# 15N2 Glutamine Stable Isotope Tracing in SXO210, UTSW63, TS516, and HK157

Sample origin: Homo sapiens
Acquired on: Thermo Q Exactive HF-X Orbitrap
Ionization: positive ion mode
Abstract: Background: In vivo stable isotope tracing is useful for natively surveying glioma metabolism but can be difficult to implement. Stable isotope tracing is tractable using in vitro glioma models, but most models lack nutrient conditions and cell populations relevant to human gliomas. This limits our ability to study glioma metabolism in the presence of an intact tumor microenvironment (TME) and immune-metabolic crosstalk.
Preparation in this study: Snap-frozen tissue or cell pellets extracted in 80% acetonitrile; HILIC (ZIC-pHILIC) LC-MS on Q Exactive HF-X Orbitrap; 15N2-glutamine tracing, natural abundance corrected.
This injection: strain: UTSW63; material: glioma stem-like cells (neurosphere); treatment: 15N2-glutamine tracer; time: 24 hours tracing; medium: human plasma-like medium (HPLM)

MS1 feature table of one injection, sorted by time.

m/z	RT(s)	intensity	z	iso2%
85.076	752	2.8e4	-	-
252.048	752	2.7e4	-	-
672.405	752	2.1e4	-	-
107.085	754	3.6e4	-	-
188.907	754	3.2e4	-	-
92.057	754	2.1e4	-	-
213.122	754	2.1e4	-	-
381.078	754	2.0e4	-	-
160.096	756	2.8e4	-	-
246.180	757	9.1e4	-	-
97.039	757	8.3e4	-	-
87.055	757	5.7e4	-	-
158.012	757	3.2e4	-	-
434.866	757	3.1e4	-	-
331.943	757	2.7e4	-	-
89.055	757	2.7e4	-	-
239.138	757	2.1e4	-	-
317.004	757	2.0e4	-	-
122.106	758	7.4e4	-	-
225.060	758	2.8e4	-	-
588.798	758	2.5e4	-	-
400.885	758	2.2e4	-	-
141.065	759	3.0e4	-	-
122.087	759	2.9e4	-	-
103.086	760	6.7e4	-	-
118.065	760	3.0e4	-	-
134.081	760	2.9e4	-	-
82.026	760	2.3e4	-	-
360.863	761	3.4e4	-	-
110.060	761	2.9e4	-	-
365.206	763	2.9e4	-	-
455.813	763	2.8e4	-	-
213.098	764	8.9e4	-	-
201.071	764	3.2e4	-	-
438.883	764	2.8e4	-	-
258.060	764	2.7e4	-	-
194.044	765	4.2e4	-	-
167.048	765	3.4e4	-	-
252.048	765	3.3e4	-	-
110.071	765	2.7e4	-	-
180.903	765	2.3e4	-	-
692.773	765	2.2e4	-	-
72.081	766	1.1e5	-	-
382.013	766	9.8e4	-	-
352.970	766	4.3e4	-	-
166.086	766	3.4e4	-	-
157.097	766	3.0e4	-	-
148.060	766	2.7e4	-	-
193.133	766	2.7e4	-	-
432.887	766	2.3e4	-	-
372.070	766	2.3e4	-	-
236.997	766	2.3e4	-	-
124.058	766	2.2e4	-	-
200.102	766	2.2e4	-	-
360.031	767	2.4e5	1	-
366.039	767	1.7e5	1	-
248.034	767	8.5e4	-	-
304.065	767	8.1e4	-	-
145.097	767	6.0e4	-	-
464.003	767	5.1e4	-	-
388.021	767	4.9e4	-	-
159.112	767	3.2e4	-	-
422.863	767	2.4e4	-	-
80.954	767	2.3e4	-	-
144.065	768	6.0e4	-	-
212.054	768	4.6e4	-	-
338.907	768	4.0e4	-	-
581.973	768	3.3e4	-	-
222.984	768	3.0e4	-	-
276.070	768	3.0e4	-	-
98.919	768	2.4e4	-	-
694.418	768	2.4e4	-	-
112.112	768	2.3e4	-	-
171.131	768	2.3e4	-	-
395.943	768	2.2e4	-	-
530.879	768	2.1e4	-	-
139.061	768	2.0e4	-	-
403.995	770	4.2e4	-	-
449.112	770	2.9e4	-	-
393.907	770	2.3e4	-	-
405.198	771	4.8e4	-	-
97.076	771	3.8e4	-	-
200.967	771	2.8e4	-	-
386.152	771	2.5e4	-	-
235.080	771	2.2e4	-	-
270.953	772	6.7e4	-	-
228.231	772	4.1e4	-	-
84.081	772	3.5e4	-	-
180.991	772	3.4e4	-	-
370.120	772	2.9e4	-	-
352.936	772	2.7e4	-	-
330.072	772	2.3e4	-	-
97.064	772	2.3e4	-	-
420.830	772	2.2e4	-	-
124.024	772	2.1e4	-	-
123.079	772	2.0e4	-	-
90.074	773	5.5e4	-	-
122.088	773	3.1e4	-	-
105.042	774	3.1e4	-	-
494.848	774	2.7e4	-	-
197.053	774	2.2e4	-	-
167.996	775	7.3e4	-	-
398.849	775	3.9e4	-	-
628.380	775	2.6e4	-	-
254.979	777	1.3e5	-	-
112.075	777	2.7e4	-	-
163.075	777	2.2e4	-	-
170.117	777	2.2e4	-	-
101.059	777	2.1e4	-	-
253.043	777	2.0e4	-	-
191.076	778	4.2e4	-	-
89.107	778	4.2e4	-	-
121.101	778	3.0e4	-	-
330.890	778	3.0e4	-	-
139.987	778	2.9e4	-	-
134.081	778	2.2e4	-	-
466.138	778	2.2e4	-	-
172.975	779	8.8e4	-	-
292.934	779	4.9e4	-	-
314.145	779	4.0e4	-	-
129.102	779	3.6e4	-	-
144.982	779	3.1e4	-	-
588.799	779	2.8e4	-	-
85.028	779	2.6e4	-	-
180.941	779	2.0e4	-	-
297.098	779	2.0e4	-	-
140.985	780	2.7e5	-	-
250.024	780	2.2e5	-	-
153.063	780	7.0e4	-	-
134.936	780	4.3e4	-	-
232.997	780	4.2e4	-	-
390.981	780	3.3e4	-	-
626.837	780	3.0e4	-	-
158.165	780	2.9e4	-	-
432.886	780	2.6e4	-	-
160.096	780	2.3e4	-	-
445.134	780	2.3e4	-	-
237.993	780	2.2e4	-	-
157.097	780	2.1e4	-	-
189.073	781	1.6e5	-	-
129.065	781	4.8e4	-	-
526.811	781	3.7e4	-	-
153.980	781	3.3e4	-	-
275.923	781	3.1e4	-	-
276.195	781	2.9e4	-	-
177.086	781	2.3e4	-	-
588.881	782	2.9e4	-	-
396.914	782	2.6e4	-	-
337.933	782	2.5e4	-	-
148.060	782	2.4e4	-	-
132.084	782	2.4e4	-	-
94.045	784	3.9e4	-	-
122.090	784	2.6e4	-	-
269.098	784	2.5e4	-	-
225.060	784	2.2e4	-	-
247.003	784	2.2e4	-	-
193.133	784	2.2e4	-	-
108.044	784	2.1e4	-	-
315.078	785	8.3e4	-	-
232.060	785	4.9e4	-	-
156.990	785	2.8e4	-	-
121.101	785	2.7e4	-	-
276.961	786	8.1e4	-	-
100.039	786	4.6e4	-	-
260.906	786	2.9e4	-	-
84.063	786	2.4e4	-	-
82.026	786	2.2e4	-	-
296.102	787	3.1e4	-	-
318.933	787	2.8e4	-	-
143.106	787	2.7e4	-	-
241.091	787	2.1e4	-	-
336.943	788	4.1e4	-	-
480.851	788	3.7e4	-	-
228.231	788	3.7e4	-	-
110.071	788	2.9e4	-	-
142.034	788	2.9e4	-	-
228.195	788	2.8e4	-	-
371.996	788	2.1e4	-	-
167.048	790	3.1e4	-	-
337.941	790	2.9e4	-	-
158.921	790	2.1e4	-	-
82.945	790	2.1e4	-	-
219.026	791	4.9e4	-	-
85.051	791	3.1e4	-	-
209.012	791	2.2e4	-	-
473.900	791	2.2e4	-	-
194.102	792	3.4e4	-	-
707.767	792	3.4e4	-	-
163.037	792	3.0e4	-	-
294.876	792	3.0e4	-	-
533.838	792	3.0e4	-	-
355.010	792	2.8e4	-	-
300.940	792	2.7e4	-	-
452.879	793	3.0e5	-	-
109.101	794	4.0e4	-	-
83.061	794	4.0e4	-	-
178.035	794	3.8e4	-	-
166.051	794	3.2e4	-	-
107.085	794	3.1e4	-	-
141.065	794	2.9e4	-	-
294.917	794	2.1e4	-	-
454.857	795	2.9e4	-	-
180.903	795	2.3e4	-	-
434.866	797	3.8e4	-	-
230.916	797	2.8e4	-	-
149.059	797	2.5e4	-	-
148.096	797	2.3e4	-	-
168.945	798	3.6e4	-	-
194.997	798	3.3e4	-	-
222.054	798	3.0e4	-	-
195.122	798	3.0e4	-	-
138.135	798	2.8e4	-	-
195.087	798	2.7e4	-	-
313.112	798	2.5e4	-	-
276.907	798	2.4e4	-	-
115.094	798	2.3e4	-	-
146.081	799	6.0e4	-	-
137.070	799	5.5e4	-	-
72.081	799	5.3e4	-	-
510.837	799	3.2e4	-	-
786.781	799	3.2e4	-	-
545.996	799	3.2e4	-	-
123.079	799	2.5e4	-	-
692.772	799	2.3e4	-	-
147.076	799	2.1e4	-	-
390.981	799	2.1e4	-	-
122.078	800	8.3e4	-	-
511.855	800	3.5e4	-	-
480.851	800	3.0e4	-	-
151.115	800	2.8e4	-	-
275.923	800	2.1e4	-	-
75.056	801	6.3e4	-	-
160.096	801	3.2e4	-	-
171.131	801	2.8e4	-	-
388.225	801	2.3e4	-	-
658.785	801	2.0e4	-	-
340.949	802	9.5e4	-	-
346.981	802	7.3e4	-	-
356.891	802	3.6e4	-	-
202.068	802	3.1e4	-	-
298.993	804	1.2e5	-	-
81.044	804	3.7e4	-	-
208.934	804	3.4e4	-	-
300.859	804	2.9e4	-	-
420.831	804	2.5e4	-	-
628.380	804	2.1e4	-	-
193.133	804	2.1e4	-	-
223.063	805	2.1e5	-	-
158.092	805	9.4e4	-	-
392.873	805	5.5e4	-	-
274.993	805	5.0e4	-	-
341.017	805	4.7e4	-	-
200.058	805	4.4e4	-	-
394.874	805	4.0e4	-	-
378.873	805	2.5e4	-	-
97.064	805	2.5e4	-	-
112.112	805	2.3e4	-	-
185.128	805	2.2e4	-	-
110.071	805	2.2e4	-	-
177.086	805	2.0e4	-	-
122.079	806	2.7e5	-	-
431.083	806	1.4e5	1	-
122.078	806	7.2e4	-	-
126.055	806	6.1e4	-	-
176.115	806	6.0e4	-	-
370.121	806	4.1e4	-	-
316.954	806	2.6e4	-	-
85.028	806	2.5e4	-	-
133.097	806	2.2e4	-	-
385.152	807	1.1e5	-	-
175.075	807	6.8e4	-	-
175.114	807	6.8e4	-	-
96.044	807	6.6e4	-	-
116.107	807	3.1e4	-	-
180.903	807	2.4e4	-	-
172.115	807	2.2e4	-	-
166.107	808	2.8e5	-	-
187.037	808	1.6e5	-	-
257.967	808	1.3e5	-	-
193.001	808	9.7e4	-	-
111.055	808	9.6e4	-	-
224.830	808	7.3e4	-	-
223.080	808	4.0e4	-	-
365.206	808	3.9e4	-	-
206.066	808	3.5e4	-	-
290.268	808	3.4e4	-	-
818.727	808	2.0e4	-	-
180.044	809	5.1e4	-	-
381.078	809	2.2e4	-	-
130.097	811	1.0e5	-	-
376.936	811	5.8e4	-	-
454.876	811	4.3e4	-	-
158.012	811	3.9e4	-	-
422.863	811	2.7e4	-	-
674.760	811	2.4e4	-	-
224.127	811	2.3e4	-	-
275.923	811	2.2e4	-	-
466.138	811	2.0e4	-	-
435.902	811	2.0e4	-	-
373.953	811	2.0e4	-	-
280.982	812	1.4e5	-	-
208.169	812	7.2e4	-	-
317.055	812	4.7e4	-	-
477.872	812	4.6e4	-	-
650.392	812	4.4e4	-	-
245.070	812	4.1e4	-	-
156.990	812	3.5e4	-	-
317.004	812	3.1e4	-	-
113.059	812	2.2e4	-	-
175.161	813	5.8e4	-	-
175.076	813	4.5e4	-	-
222.984	813	4.3e4	-	-
195.122	813	4.2e4	-	-
260.906	813	4.1e4	-	-
262.110	813	4.1e4	-	-
144.982	813	3.7e4	-	-
226.042	813	3.7e4	-	-
262.887	813	3.4e4	-	-
352.935	813	3.4e4	-	-
553.830	813	2.4e4	-	-
151.096	813	2.2e4	-	-
337.941	813	2.1e4	-	-
400.886	813	2.0e4	-	-
213.122	813	2.0e4	-	-
175.122	814	8.1e4	-	-
484.827	814	6.7e4	-	-
117.065	814	4.9e4	-	-
157.133	814	4.0e4	-	-
276.977	814	3.2e4	-	-
357.066	814	2.1e4	-	-
164.929	814	2.0e4	-	-
100.075	815	7.1e4	-	-
377.933	815	5.5e4	-	-
90.074	815	4.8e4	-	-
826.713	815	4.3e4	-	-
455.813	815	3.1e4	-	-
318.933	815	3.1e4	-	-
354.909	815	3.0e4	-	-
128.081	815	2.9e4	-	-
143.106	815	2.4e4	-	-
574.822	815	2.2e4	-	-
207.158	815	2.1e4	-	-
257.932	816	7.7e4	-	-
199.038	816	5.7e4	-	-
296.102	816	4.5e4	-	-
311.133	816	4.4e4	-	-
177.086	816	3.6e4	-	-
360.863	816	3.3e4	-	-
215.027	816	3.1e4	-	-
393.907	816	2.8e4	-	-
395.943	816	2.3e4	-	-
115.086	816	2.2e4	-	-
558.787	818	6.2e4	-	-
316.948	818	5.7e4	-	-
179.990	818	5.4e4	-	-
297.081	818	4.0e4	-	-
449.112	818	3.5e4	-	-
517.863	818	3.2e4	-	-
105.069	818	2.5e4	-	-
676.798	818	2.4e4	-	-
120.023	819	3.5e4	-	-
150.026	819	3.1e4	-	-
93.021	819	2.9e4	-	-
209.012	819	2.5e4	-	-
382.875	820	3.7e4	-	-
510.821	820	3.3e4	-	-
508.001	820	2.3e4	-	-
223.997	820	2.2e4	-	-
274.943	820	2.2e4	-	-
371.996	820	2.0e4	-	-
105.042	821	3.0e4	-	-
378.873	821	2.4e4	-	-
225.060	821	2.3e4	-	-
208.117	822	1.5e5	-	-
125.071	822	6.8e4	-	-
276.195	822	4.1e4	-	-
300.961	822	3.3e4	-	-
171.131	822	2.4e4	-	-
94.045	822	2.3e4	-	-
448.834	822	2.0e4	-	-
299.923	823	3.5e4	-	-
223.000	823	3.0e4	-	-
390.981	823	3.0e4	-	-
84.063	823	2.7e4	-	-
85.051	823	2.4e4	-	-
367.990	823	2.0e4	-	-
224.062	825	4.3e4	-	-
388.991	825	4.1e4	-	-
281.050	825	3.9e4	-	-
193.133	825	3.4e4	-	-
157.097	825	3.2e4	-	-
123.080	825	2.3e4	-	-
545.997	825	2.2e4	-	-
355.068	826	1.0e5	-	-
224.831	826	7.8e4	-	-
251.053	826	3.6e4	-	-
158.165	826	3.0e4	-	-
294.876	826	2.4e4	-	-
139.075	826	2.3e4	-	-
299.977	827	9.8e4	-	-
